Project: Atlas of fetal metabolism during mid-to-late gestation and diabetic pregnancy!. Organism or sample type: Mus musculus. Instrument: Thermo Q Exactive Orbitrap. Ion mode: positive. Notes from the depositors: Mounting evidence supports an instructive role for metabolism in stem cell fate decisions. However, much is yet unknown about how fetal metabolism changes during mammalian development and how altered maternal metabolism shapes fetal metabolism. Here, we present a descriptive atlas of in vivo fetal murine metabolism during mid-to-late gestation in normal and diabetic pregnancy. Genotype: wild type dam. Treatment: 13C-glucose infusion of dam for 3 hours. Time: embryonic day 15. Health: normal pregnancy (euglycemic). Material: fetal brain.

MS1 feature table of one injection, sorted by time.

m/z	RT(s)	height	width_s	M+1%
194.0936	214	1.7e4	25	-
469.1951	214	1.6e4	32	-
346.1601	214	1.6e4	48	-
83.0489	214	1.4e4	29	-
276.1258	214	1.4e4	35	-
226.1065	214	1.3e4	36	-
220.2051	217	1.9e5	22	10
276.1799	217	1.6e5	80	-
245.1489	217	1.2e5	83	14
192.0863	217	1.2e5	42	-
245.0948	217	7.3e4	48	23
220.1623	217	4.3e4	22	-
234.9817	217	3.6e4	26	-
200.0916	217	3.4e4	45	-
193.0898	217	3.1e4	38	-
220.0902	217	3.0e4	35	-
401.1013	217	2.2e4	35	-
236.1123	217	2.2e4	90	-
187.0962	217	1.3e4	19	-
278.1161	217	1.2e4	13	-
146.0809	220	1.5e5	45	12
171.0761	220	8.4e4	48	-
190.0142	220	4.4e4	32	-
276.1951	220	4.0e4	145	-
211.9960	220	3.2e4	32	-
355.1714	220	3.2e4	19	-
126.0662	220	2.8e4	48	-
212.0722	220	2.5e4	64	-
213.0518	220	2.2e4	32	-
246.1444	220	2.1e4	51	-
271.0918	220	2.0e4	32	-
452.3207	220	1.4e4	77	-
132.1059	220	1.2e4	13	-
168.0321	224	1.8e5	32	7
215.1387	224	9.5e4	22	-
342.2014	224	4.1e4	122	-
258.1695	224	4.0e4	19	-
185.0591	224	3.5e4	29	-
137.0587	224	3.2e4	26	-
235.1172	224	3.0e4	122	-
